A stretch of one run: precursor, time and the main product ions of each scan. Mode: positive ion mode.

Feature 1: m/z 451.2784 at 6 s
MZ: [59.0637,143.1200,195.0353,214.9565,232.9839,304.8597,306.8790,390.9737,451.2845]
rel_int: [26.3,3.7,20.6,2.3,10.7,10.9,2.7,100.0,43.0]

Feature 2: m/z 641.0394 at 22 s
MZ: [116.9658,347.0330,379.0866,411.0345,447.0783,580.9119,587.9504,605.0635,610.9005,622.9706]
rel_int: [6.9,12.0,16.7,34.7,13.6,51.6,20.8,100.0,15.9,5.3]

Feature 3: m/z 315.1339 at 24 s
MZ: [150.9767,227.1181,232.9919,233.0535,254.9724,255.1112,269.1306,287.1396,297.1370,315.1298]
rel_int: [26.3,29.5,21.7,17.5,17.8,35.6,15.6,22.3,20.4,100.0]

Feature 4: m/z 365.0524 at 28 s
MZ: [215.0742,218.1275,245.0807,246.0856,267.0779,283.0502,305.1041,365.0478]
rel_int: [5.3,2.1,8.3,6.0,9.2,100.0,29.6,29.0]

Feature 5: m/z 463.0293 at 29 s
MZ: [267.0774,269.0766,283.0480,343.0570,365.0703,403.0822,403.1043,463.0307]
rel_int: [5.4,100.0,83.5,12.3,19.0,29.9,19.9,49.8]

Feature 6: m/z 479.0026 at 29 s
MZ: [251.1047,272.9405,283.0542,284.0547,285.0464,285.0753]
rel_int: [11.0,4.6,21.0,2.3,100.0,14.1]

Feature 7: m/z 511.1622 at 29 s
MZ: [267.0756,283.0502,451.2158,511.1633]
rel_int: [15.4,100.0,12.1,88.8]

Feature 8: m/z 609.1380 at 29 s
MZ: [281.0374,283.0488,335.1086,402.9920,489.1739,511.1573,549.1835,549.2042,591.1042,609.1365]
rel_int: [3.9,99.5,3.4,16.4,41.8,27.0,6.0,4.2,19.9,100.0]

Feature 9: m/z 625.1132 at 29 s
MZ: [176.8764,283.0489,283.0801,356.9828,384.9706,418.9627,430.9213,466.9930,527.1465]
rel_int: [4.0,100.0,7.6,11.4,5.9,25.4,9.4,3.3,69.1]

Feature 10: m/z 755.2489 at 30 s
MZ: [267.0776,283.0499,511.1627,527.1315,549.0132,549.1299,549.1689,695.2809,752.8483,755.2481]
rel_int: [2.6,43.1,16.6,4.6,1.2,3.4,1.7,9.4,2.2,100.0]

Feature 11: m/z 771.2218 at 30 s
MZ: [283.0501,285.0443,527.1357,565.0878,565.1616,695.2931,711.2631,726.9969,740.0340,771.2228]
rel_int: [44.5,1.8,30.2,2.8,1.3,3.3,3.8,1.4,1.9,100.0]

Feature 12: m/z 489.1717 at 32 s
MZ: [195.0319,251.1136,283.0498,429.1326,489.1710]
rel_int: [1.9,1.4,56.9,3.2,100.0]

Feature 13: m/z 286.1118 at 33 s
MZ: [115.0513,159.0078,209.1175,215.0730,229.0492,245.0845,251.1266,251.1469,268.1953,269.1717]
rel_int: [9.0,13.2,100.0,17.4,19.9,67.0,57.2,11.0,9.1,9.1]

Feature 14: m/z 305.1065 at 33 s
MZ: [54.9889,98.9754,199.0791,215.0746,229.0516,245.0846,246.0893,287.1078,287.2001,305.1067]
rel_int: [4.5,9.1,6.7,8.8,10.1,38.7,6.7,6.5,3.6,100.0]

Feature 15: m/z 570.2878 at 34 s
MZ: [116.9682,134.9790,195.0361,376.2630,570.2900]
rel_int: [12.6,2.8,100.0,2.1,62.5]

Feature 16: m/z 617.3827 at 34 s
MZ: [168.0568,186.0682,242.1305,299.1424,617.3856]
rel_int: [20.8,10.3,100.0,3.5,53.6]

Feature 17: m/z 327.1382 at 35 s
MZ: [98.9857,174.9903,215.0743,229.0534,231.0691,245.0839,263.0978,286.1132,304.1183,327.1428]
rel_int: [11.9,13.8,16.5,16.8,10.5,100.0,26.8,60.4,10.5,17.4]

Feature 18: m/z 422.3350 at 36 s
MZ: [195.0345,293.2007,294.1896,303.1892,376.2581,377.2639]
rel_int: [3.8,3.0,2.6,5.4,11.0,100.0]

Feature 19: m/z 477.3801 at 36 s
MZ: [102.1294,195.0358,283.0491,302.1846,311.1999,376.2592,377.2637,378.2655,459.2170,477.3760]
rel_int: [30.5,6.5,5.7,5.4,1.8,28.3,6.5,5.8,4.4,100.0]

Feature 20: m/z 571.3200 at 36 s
MZ: [116.9684,134.9780,195.0359,196.0395,377.2609]
rel_int: [14.8,2.5,100.0,25.3,2.2]

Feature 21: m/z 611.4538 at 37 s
MZ: [195.0355,219.1739,281.0542,376.2591,507.1715,551.1719,551.1945,611.4521]
rel_int: [2.8,34.3,1.3,57.8,1.3,3.5,1.8,100.0]

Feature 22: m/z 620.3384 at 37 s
MZ: [244.1223,244.1295,245.1374,245.1871,376.2600,414.2109,432.2090,579.3093,620.3318]
rel_int: [6.8,6.2,6.9,15.2,20.5,100.0,7.3,8.5,71.5]

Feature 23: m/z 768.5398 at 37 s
MZ: [376.2606,393.2869,751.5126,768.5395]
rel_int: [100.0,71.6,15.0,19.7]

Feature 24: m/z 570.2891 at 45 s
MZ: [116.9684,134.9786,195.0362,376.2613,570.2899]
rel_int: [12.6,2.7,100.0,2.3,74.0]

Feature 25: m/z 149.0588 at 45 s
MZ: [50.0272,51.0256,65.0425,77.0407,88.9381,93.0344,105.0361,121.0304,149.0606]
rel_int: [8.0,8.5,21.2,31.0,1.8,7.3,41.8,30.8,100.0]

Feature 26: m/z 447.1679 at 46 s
MZ: [165.0311,241.0645,297.1284,331.1344,335.0407,353.1901,387.1886,391.1035,391.1436,447.1692]
rel_int: [33.7,19.5,26.7,46.9,13.4,89.8,52.3,75.5,40.2,100.0]

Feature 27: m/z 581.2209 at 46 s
MZ: [116.9678,134.9798,195.0363,581.2238]
rel_int: [11.1,2.8,100.0,52.2]

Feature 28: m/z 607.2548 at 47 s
MZ: [313.1209,369.1816,488.1245,534.1641,544.1885,588.3655,590.2288,607.2548]
rel_int: [3.0,8.1,2.4,19.0,3.3,2.3,100.0,14.1]

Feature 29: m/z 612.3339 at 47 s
MZ: [195.0359,237.0832,418.2152,418.2449,481.1825,539.1014,565.1552,566.1718,595.1638,612.3401]
rel_int: [23.7,66.1,13.5,15.6,21.1,24.1,16.3,37.2,100.0,24.1]

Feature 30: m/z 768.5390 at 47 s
MZ: [376.2600,392.2547,393.2872,751.5179,768.5398]
rel_int: [100.0,5.1,65.9,7.0,27.4]

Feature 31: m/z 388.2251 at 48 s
MZ: [72.0838,175.0155,176.0191,232.0805,276.0713,315.1360,331.1316,332.1351,371.1942,388.2267]
rel_int: [5.5,40.6,14.3,7.5,9.7,9.0,22.4,88.1,8.7,100.0]

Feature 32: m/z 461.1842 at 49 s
MZ: [116.9678,195.0370,232.9890,255.0181,349.0586,405.1251,417.0164,425.0034,461.1900]
rel_int: [3.8,5.6,2.1,5.6,10.1,89.9,2.9,4.3,100.0]

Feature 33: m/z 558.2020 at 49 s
MZ: [83.0548,324.0085,370.0439,437.9803,446.0781,472.1989,475.0155,502.1390,502.1696,558.2040]
rel_int: [1.3,2.6,8.4,10.1,10.9,3.2,7.4,60.8,8.0,100.0]

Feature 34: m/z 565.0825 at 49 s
MZ: [116.9694,195.0367,268.9503,310.9970,329.0083,353.0444,371.0550,565.0859]
rel_int: [4.0,28.7,3.6,6.3,16.1,4.1,100.0,7.3]

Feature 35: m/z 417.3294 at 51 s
MZ: [59.0645,147.1363,177.0991,195.0794,217.0214,241.0910,269.0762,287.0859,339.2372,417.3353]
rel_int: [21.7,8.1,17.8,32.1,9.8,13.8,14.6,8.2,16.4,100.0]

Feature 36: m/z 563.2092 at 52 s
MZ: [59.0643,116.9682,152.9890,195.0361,369.0397,371.0523,563.2104]
rel_int: [2.9,13.0,2.2,100.0,4.1,2.3,23.2]

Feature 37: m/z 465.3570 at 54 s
MZ: [59.0643,349.1009,354.1916,387.3290,405.1598,411.3171,429.3402,447.3439,448.2119,465.3509]
rel_int: [22.6,83.5,17.5,21.3,100.0,18.8,56.2,32.3,77.3,81.9]

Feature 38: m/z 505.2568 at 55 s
MZ: [59.0633,245.1506,337.0167,505.2556]
rel_int: [1.4,8.7,6.8,100.0]

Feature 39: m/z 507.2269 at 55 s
MZ: [195.0388,313.1189,331.1321,339.2503,377.0924,395.1018,405.9468,433.1604,451.1658,489.2812]
rel_int: [7.3,3.8,13.3,8.0,4.2,26.1,7.3,3.8,100.0,4.8]

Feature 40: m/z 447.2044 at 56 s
MZ: [165.0295,195.0393,253.1649,353.1887,389.0658,391.1434,391.1652,405.9464,429.3350,447.2100]
rel_int: [11.0,21.0,8.7,28.2,10.8,21.6,8.1,8.3,33.9,100.0]

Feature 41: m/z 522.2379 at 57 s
MZ: [260.9917,337.0276,393.0884,449.1495,466.1771,505.2244,522.2324]
rel_int: [9.7,13.4,41.7,100.0,4.7,4.9,14.8]

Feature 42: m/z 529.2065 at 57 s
MZ: [409.1775,409.1967,473.1475,529.2130]
rel_int: [13.2,2.8,100.0,25.1]

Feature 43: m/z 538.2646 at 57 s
MZ: [195.0359,196.0429,370.2167,377.0921,387.1942,395.0976,451.1625,461.1743,482.1708,538.2679]
rel_int: [100.0,32.0,8.3,14.0,8.5,28.7,40.9,15.5,22.2,39.2]

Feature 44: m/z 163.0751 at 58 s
MZ: [50.0177,50.0242,51.0269,53.0465,57.0753,77.0407,77.0780,105.0345,163.0740]
rel_int: [2.2,3.2,4.4,13.3,4.6,63.0,4.0,100.0,91.7]

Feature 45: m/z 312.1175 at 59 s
MZ: [58.0739,118.0874,129.0573,137.1347,231.2135,295.1852,295.2276,312.1222]
rel_int: [12.9,100.0,4.8,5.0,8.6,7.3,4.8,2.5]

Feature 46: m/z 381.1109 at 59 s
MZ: [84.0780,116.9710,187.1459,195.0370,239.1356,298.9646,321.1368,321.1545,381.1132]
rel_int: [2.9,12.0,4.3,16.1,31.2,5.5,5.7,14.2,100.0]

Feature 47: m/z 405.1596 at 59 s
MZ: [116.9687,119.0229,175.0139,195.0378,211.0285,227.0421,231.0805,293.0338,349.0965,405.1602]
rel_int: [3.1,4.3,20.2,15.8,8.4,7.5,3.2,23.7,100.0,50.2]

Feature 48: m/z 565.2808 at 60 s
MZ: [59.0654,116.9673,195.0356,268.9510,310.9961,329.0080,353.0458,371.0546,509.2285,565.2821]
rel_int: [3.5,3.9,32.3,4.1,4.3,12.3,2.2,100.0,2.6,44.2]

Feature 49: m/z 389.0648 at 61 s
MZ: [116.9685,134.9789,152.9904,195.0361,329.0066,371.0550,389.0629]
rel_int: [35.3,4.5,2.7,100.0,2.2,17.6,5.4]

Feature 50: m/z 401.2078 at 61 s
MZ: [59.0643,59.0899,116.9660,195.0341,289.0674,341.0958,356.1658]
rel_int: [100.0,4.8,31.9,2.2,28.3,2.9,2.9]

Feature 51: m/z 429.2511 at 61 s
MZ: [59.0622,116.9679,195.0371,235.0637,253.0471,368.9951,371.0479,371.0663,429.2498]
rel_int: [33.4,3.1,24.7,20.0,2.3,10.9,8.2,6.8,100.0]

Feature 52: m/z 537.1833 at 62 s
MZ: [116.9673,195.0366,282.0524,425.1132,481.1784,537.1842]
rel_int: [12.5,100.0,2.5,3.0,19.4,5.1]

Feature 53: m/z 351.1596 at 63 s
MZ: [133.0241,193.0648,202.0799,231.0854,233.0632,233.1001,259.0726,259.1025,277.0852,351.1636]
rel_int: [11.0,51.5,16.5,31.5,9.7,9.7,18.7,6.8,100.0,32.6]

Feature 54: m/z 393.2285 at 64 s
MZ: [149.0236,195.0352,219.1740,279.1557,293.1866,302.1854,347.2459,375.2950,376.2604,393.2326]
rel_int: [26.4,4.6,6.3,4.3,6.3,8.7,5.5,8.2,100.0,9.9]

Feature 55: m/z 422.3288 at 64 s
MZ: [85.0294,109.1024,175.0188,231.0798,277.0620,293.0329,327.0390,349.1006,405.1626,422.3270]
rel_int: [3.6,2.2,2.3,3.2,4.7,10.8,2.6,49.5,38.4,100.0]

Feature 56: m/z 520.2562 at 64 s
MZ: [184.0694,217.0995,297.1271,447.1650,479.2981,503.2348,503.2744,520.2570]
rel_int: [4.6,13.6,3.6,10.7,7.4,100.0,11.3,8.6]

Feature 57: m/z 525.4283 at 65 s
MZ: [59.0631,59.0730,337.2059,358.2390,396.1011,452.1609,525.4242]
rel_int: [12.5,3.7,23.8,24.5,12.9,100.0,14.9]

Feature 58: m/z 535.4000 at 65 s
MZ: [195.0344,337.0324,343.2667,345.0139,355.2629,389.2663,391.2912,403.3520,450.1484,499.3839]
rel_int: [46.4,40.6,46.1,20.6,41.7,65.5,54.7,100.0,47.0,74.2]

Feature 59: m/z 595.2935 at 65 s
MZ: [59.0638,195.0357,195.0442,237.0817,238.0840,358.2163,359.2262,401.1904,539.2267,595.2900]
rel_int: [7.0,1.4,2.8,8.1,5.1,20.0,1.3,32.5,6.1,100.0]

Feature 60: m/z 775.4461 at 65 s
MZ: [388.2284,389.2305,581.2451,715.4613,775.4449]
rel_int: [100.0,2.4,2.9,4.8,84.4]

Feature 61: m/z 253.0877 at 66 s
MZ: [59.0642,88.9382,114.9544,116.9687,134.9797,195.0363,253.0875]
rel_int: [44.0,3.5,4.3,80.9,5.7,100.0,11.4]

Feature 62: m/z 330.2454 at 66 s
MZ: [91.0535,149.0232,193.1943,205.0842,217.1958,235.2014,289.1472,313.1424,313.2177,330.2481]
rel_int: [39.1,65.6,26.0,29.7,16.9,22.0,16.2,61.3,100.0,71.2]

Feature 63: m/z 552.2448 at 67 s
MZ: [116.9684,134.9786,195.0361,358.2170,552.2444]
rel_int: [12.1,2.9,100.0,59.1,23.4]

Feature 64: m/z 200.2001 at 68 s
MZ: [54.9888,54.9947,71.9536,98.9764,99.0135,140.0011,158.9972,159.0315,200.2012]
rel_int: [4.8,2.9,2.4,100.0,2.1,15.9,4.4,13.6,23.2]

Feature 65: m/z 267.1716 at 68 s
MZ: [80.9765,98.9854,155.0464,155.0654,211.1108,267.1718]
rel_int: [5.9,100.0,18.5,3.2,21.2,28.8]

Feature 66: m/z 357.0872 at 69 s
MZ: [58.0730,130.0726,228.0475,255.1114,256.9668,257.9763,284.1340,338.9708,339.1917,340.1748]
rel_int: [38.4,26.5,46.9,37.2,62.2,37.4,26.2,100.0,95.3,62.0]

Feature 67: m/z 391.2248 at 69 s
MZ: [116.9681,117.9734,149.0225,195.0363,196.0406,197.0416,327.2098,345.2231,373.0618,391.2278]
rel_int: [55.8,21.3,55.1,100.0,33.0,61.6,31.0,46.6,28.6,43.1]

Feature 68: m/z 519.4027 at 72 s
MZ: [104.1099,184.0730,185.0761,195.0327,333.1745,465.3679,501.3270,501.3969,519.4056]
rel_int: [9.9,28.0,19.9,18.2,11.9,28.0,14.6,58.2,100.0]

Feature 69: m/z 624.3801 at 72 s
MZ: [58.0668,146.9814,184.0703,358.2170,388.2153,503.1891,542.3267,566.3245,624.3827]
rel_int: [2.4,2.7,5.9,100.0,4.3,2.5,6.4,11.7,13.0]

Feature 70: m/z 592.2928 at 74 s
MZ: [369.0691,417.1642,429.1720,473.1971,476.2407,532.2459,532.2706,533.2565,575.2407,592.2919]
rel_int: [4.5,5.2,5.3,4.3,11.6,4.4,15.1,11.3,11.2,100.0]

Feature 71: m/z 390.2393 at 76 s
MZ: [57.0736,116.9681,117.9713,134.9785,152.9892,195.0356,196.0393,306.1810,372.0573,390.2391]
rel_int: [6.8,48.7,17.1,7.3,3.5,100.0,99.1,23.4,40.2,94.2]

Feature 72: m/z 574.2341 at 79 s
MZ: [83.0500,135.0201,176.0102,204.0415,274.0879,322.1034,323.1787,353.1903,368.0676,574.2330]
rel_int: [2.3,3.0,12.9,9.9,2.2,2.0,3.5,1.9,23.8,100.0]

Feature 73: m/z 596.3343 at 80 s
MZ: [104.1050,125.0012,165.0291,184.0738,195.0370,244.0355,286.1003,402.2142,550.1781,596.3335]
rel_int: [1.9,2.0,1.3,51.9,1.3,2.1,1.4,1.1,3.8,100.0]

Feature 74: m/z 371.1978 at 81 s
MZ: [83.0515,116.9687,159.0214,195.0360,215.0841,267.0039,310.9949,329.0093,355.0846,371.1988]
rel_int: [3.0,19.4,22.0,36.4,7.3,2.4,8.1,7.3,2.5,100.0]

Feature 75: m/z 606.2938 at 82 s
MZ: [104.1074,184.0733,217.0165,367.1860,412.0494,412.0766,502.3305,547.2388,548.3441,606.2955]
rel_int: [5.8,11.0,4.8,24.1,4.9,6.6,5.4,20.8,36.0,100.0]

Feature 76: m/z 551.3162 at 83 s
MZ: [104.1076,125.0004,184.0721,343.1934,455.1886,479.2021,502.3311,521.7823,526.3300,551.3130]
rel_int: [10.7,6.2,14.6,4.4,9.2,6.0,5.7,8.6,6.3,100.0]

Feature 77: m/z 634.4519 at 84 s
MZ: [133.0858,165.0941,177.1119,247.2022,291.2311,300.1398,491.2914,574.2637,617.4261,634.4496]
rel_int: [2.5,1.7,1.7,3.2,3.7,1.8,2.1,3.7,16.6,100.0]

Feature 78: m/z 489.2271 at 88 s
MZ: [59.0641,195.0358,237.0864,295.0001,326.9062,429.0168,429.1445,431.1767,436.1063,489.2272]
rel_int: [52.8,4.9,6.2,3.0,3.2,7.3,5.1,4.4,2.9,100.0]

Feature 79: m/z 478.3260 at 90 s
MZ: [155.0132,216.0654,245.2212,263.2341,297.1239,306.2789,337.2756,417.2552,419.2597,460.2841]
rel_int: [4.5,4.8,6.0,7.7,4.7,16.2,100.0,5.9,8.2,47.1]

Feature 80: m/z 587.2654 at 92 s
MZ: [116.9673,195.0358,354.0555,393.0346,430.0750,483.1741,486.1506,502.3445,542.2053,587.2635]
rel_int: [1.9,17.0,1.9,2.3,2.0,2.2,3.0,4.0,90.4,100.0]

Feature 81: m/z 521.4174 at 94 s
MZ: [104.1053,184.0726,185.0758,195.0344,232.9803,461.1909,503.3308,503.4105,519.6606,521.4178]
rel_int: [16.9,100.0,20.3,15.7,19.4,44.0,49.8,35.1,12.9,74.2]

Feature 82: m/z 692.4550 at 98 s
MZ: [184.0734,185.0757,186.0773,480.3349,496.3383,497.3447,498.3459,589.1782,692.4518]
rel_int: [15.3,3.4,2.3,4.8,12.5,35.4,100.0,14.6,19.7]

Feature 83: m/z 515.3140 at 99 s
MZ: [104.1075,162.9464,313.2771,419.1821,431.1929,478.2675,478.3307,485.7777,513.6860,515.3151]
rel_int: [13.1,3.1,5.2,3.0,2.8,3.4,16.3,7.2,3.7,100.0]

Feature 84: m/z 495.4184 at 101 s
MZ: [104.1098,125.0003,183.0403,184.0732,184.0854,229.0003,432.1963,435.1794,435.2000,478.3239]
rel_int: [5.0,5.5,6.7,100.0,17.8,19.9,10.2,13.7,6.8,60.0]

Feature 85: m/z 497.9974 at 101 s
MZ: [86.1006,104.1075,124.9996,184.0734,185.0753,186.0754,313.2741,314.2786,479.3358,496.3304]
rel_int: [6.5,22.6,12.0,100.0,22.1,6.2,5.6,6.7,43.2,5.7]

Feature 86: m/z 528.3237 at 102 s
MZ: [104.1072,184.0748,339.2857,356.2896,387.2929,478.3305,487.2080,504.3540,510.2932,528.3232]
rel_int: [6.1,14.5,6.4,7.0,17.5,13.1,10.4,8.9,11.8,100.0]

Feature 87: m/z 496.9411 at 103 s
MZ: [86.0991,104.1075,124.9993,166.0634,184.0730,185.0780,313.2704,419.2576,478.3310,479.3370]
rel_int: [5.8,19.3,11.7,4.2,100.0,3.6,4.8,4.7,39.8,6.6]

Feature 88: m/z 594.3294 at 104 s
MZ: [104.1075,162.9462,184.0724,236.9833,295.1959,419.1883,431.1868,475.2150,478.2605,534.2850]
rel_int: [55.0,24.5,68.5,8.4,7.4,39.0,46.6,31.5,86.4,100.0]

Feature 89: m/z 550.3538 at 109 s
MZ: [59.0634,124.9997,184.0725,195.0363,229.0055,367.2849,435.1698,485.2653,491.2391,550.3508]
rel_int: [6.6,2.2,61.5,1.4,2.5,1.5,7.5,1.8,4.3,100.0]

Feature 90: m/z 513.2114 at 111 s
MZ: [187.0139,250.9857,251.0067,455.7134,457.1509,457.1909,513.2148]
rel_int: [2.9,11.8,2.6,4.2,100.0,2.1,36.6]

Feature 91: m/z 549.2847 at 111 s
MZ: [59.0646,117.0129,183.0406,184.0744,228.9996,435.1780,491.2209,547.5320,549.2878]
rel_int: [20.7,2.0,0.7,4.8,0.8,4.9,0.6,1.2,100.0]

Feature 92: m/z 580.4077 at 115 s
MZ: [104.1082,184.0735,440.2504,504.3472,522.3565,580.4055]
rel_int: [2.7,14.8,3.6,7.0,100.0,11.6]

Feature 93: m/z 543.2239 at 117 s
MZ: [280.9957,483.2009,485.2622,487.1616,543.2231]
rel_int: [15.8,3.9,5.2,100.0,41.3]

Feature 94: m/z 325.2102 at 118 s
MZ: [56.9699,112.9902,140.0460,223.1056,283.1472,309.2198,325.2103]
rel_int: [2.1,7.1,0.8,9.3,3.5,10.9,100.0]

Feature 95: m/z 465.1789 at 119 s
MZ: [117.0116,147.0192,165.0353,195.0413,213.0549,259.0122,331.1233,409.1125,433.1484,465.1810]
rel_int: [8.5,15.3,12.1,11.0,24.5,43.7,14.3,6.4,6.6,100.0]

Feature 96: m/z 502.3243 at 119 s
MZ: [86.0975,104.1072,184.0982,401.1923,443.2549,443.2863,459.2444,502.3315]
rel_int: [1.1,6.5,3.2,1.2,47.2,5.6,12.0,100.0]

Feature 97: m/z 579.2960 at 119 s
MZ: [59.0630,195.0335,279.1158,355.2139,355.2273,391.0113,465.1776,519.2222,519.2441,579.2975]
rel_int: [9.4,3.6,5.4,7.3,4.9,5.1,5.6,4.4,5.1,100.0]

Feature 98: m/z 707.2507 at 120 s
MZ: [217.0191,324.9070,427.0132,445.0153,445.0469,457.1526,513.2150,513.3605,705.0172,707.2488]
rel_int: [7.2,5.3,43.5,2.3,3.1,98.7,55.6,8.3,2.6,100.0]

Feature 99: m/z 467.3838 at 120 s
MZ: [59.0665,213.0533,259.0109,261.0167,390.3454,404.3586,404.3856,414.3510,432.3603,467.3854]
rel_int: [35.5,6.8,11.2,5.6,13.8,42.2,14.1,14.2,14.5,100.0]

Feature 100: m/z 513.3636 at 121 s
MZ: [184.0739,185.0770,186.0778,232.9815,250.9866,319.1949,393.1759,457.1528,495.3516,513.3653]
rel_int: [11.5,8.0,16.4,7.5,3.8,12.1,3.9,88.0,5.8,100.0]

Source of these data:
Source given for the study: Homo sapiens/Rattus norvegicus
Study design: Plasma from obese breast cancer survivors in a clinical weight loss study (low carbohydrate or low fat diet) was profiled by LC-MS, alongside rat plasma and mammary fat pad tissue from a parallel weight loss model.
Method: QTOF positive mode
Dataset: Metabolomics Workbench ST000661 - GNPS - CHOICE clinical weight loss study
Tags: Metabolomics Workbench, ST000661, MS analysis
